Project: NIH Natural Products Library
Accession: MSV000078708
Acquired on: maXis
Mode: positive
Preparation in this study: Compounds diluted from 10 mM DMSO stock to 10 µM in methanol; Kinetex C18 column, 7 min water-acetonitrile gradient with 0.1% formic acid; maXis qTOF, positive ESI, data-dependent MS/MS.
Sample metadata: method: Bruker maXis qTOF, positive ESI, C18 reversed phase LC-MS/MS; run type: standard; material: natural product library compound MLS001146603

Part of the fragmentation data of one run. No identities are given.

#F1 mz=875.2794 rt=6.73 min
Top [50-100%]: 361.176 / 537.386 / 538.389 | High [15-50%]: 191.128 / 226.950 / 255.073 / 347.091 / 360.280 / 362.177 / 363.244 / 365.138 / 375.168 / 539.393 / 771.842 | Mid [4-15%]: 189.130 / 216.978 / 229.203 / 475.325

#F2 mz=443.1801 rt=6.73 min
Top [50-100%]: 97.081 / 143.066 / 197.095 / 199.168 / 205.187 / 232.108 / 311.290 / 323.218 / 406.012 / 419.178 / 437.233 / 441.291 | High [15-50%]: 321.185 / 336.224 / 414.943 / 417.208 / 425.838 / 441.262

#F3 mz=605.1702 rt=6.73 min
Top [50-100%]: 537.391 | High [15-50%]: 205.995 / 339.667 / 370.196 / 385.020 / 401.150 / 493.149 / 519.117 / 538.373 / 538.403 / 539.398 / 603.391 | Mid [4-15%]: 262.836 / 383.108 / 410.008 / 537.095 / 569.340 / 602.374

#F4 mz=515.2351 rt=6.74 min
Top [50-100%]: 143.016 | High [15-50%]: 105.002 / 115.021 / 133.031 | Mid [4-15%]: 119.019 / 122.831 / 124.942 / 132.903 / 143.989 / 145.012 / 161.030 / 185.114 / 266.020 / 322.217 / 377.163 / 431.161

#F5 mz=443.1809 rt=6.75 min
Top [50-100%]: 236.140 / 377.353 / 385.173 | High [15-50%]: 105.081 / 113.963 / 171.883 / 198.211 / 243.162 / 261.133 / 292.273 / 312.129 / 325.279 / 331.054 / 335.410 / 363.005 / 383.186 / 392.455 / 397.145

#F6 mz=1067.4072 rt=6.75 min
Top [50-100%]: 553.370 | High [15-50%]: 382.337 / 537.404 / 551.421 / 554.360 / 555.269 / 555.381 / 556.400 | Mid [4-15%]: 262.987 / 286.840 / 328.001 / 351.950 / 359.857 / 519.257 / 526.625 / 538.372 / 556.280 / 987.043

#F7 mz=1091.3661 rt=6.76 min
Top [50-100%]: 409.143 / 577.331 / 579.323 | High [15-50%]: 240.962 / 411.140 / 578.337 / 580.328 | Mid [4-15%]: 184.879 / 200.981 / 323.927 / 371.165 / 387.194 / 407.915 / 530.185 / 538.399 / 560.150 / 578.250 / 581.941

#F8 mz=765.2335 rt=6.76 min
Top [50-100%]: 537.392 / 538.391 | High [15-50%]: 160.092 / 193.042 / 216.987 / 226.952 / 240.188 / 246.113 / 250.163 / 251.134 / 366.700 / 385.164 / 386.912 / 400.321 / 516.254 / 539.401 / 542.375 / 577.341

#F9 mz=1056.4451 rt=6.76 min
Top [50-100%]: 537.393 / 538.396 | High [15-50%]: 539.395 | Mid [4-15%]: 540.393

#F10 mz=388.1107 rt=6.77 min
Top [50-100%]: 148.110 / 149.019 / 194.119 / 276.126 | High [15-50%]: 108.058 / 131.060 / 139.114 / 166.121 / 176.109 / 184.879 / 195.116 / 225.034 / 296.325 / 328.218 / 329.225 / 350.391 / 356.137 / 386.293

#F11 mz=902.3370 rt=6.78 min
Top [50-100%]: 385.179 / 388.241 | High [15-50%]: 386.182 / 389.250 / 537.390 / 538.388 | Mid [4-15%]: 121.123 / 135.006 / 253.879 / 269.861 / 276.119 / 370.200 / 381.252 / 388.177 / 390.246 / 391.258 / 538.711 / 539.373

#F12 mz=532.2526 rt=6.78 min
Top [50-100%]: 104.997 / 115.023 / 129.987 / 144.022 / 219.111 / 234.982 / 253.017 / 274.178 / 334.001 / 353.064 / 361.801 / 363.085 / 403.173 / 416.863 / 422.180 / 425.013 / 467.718 / 508.187
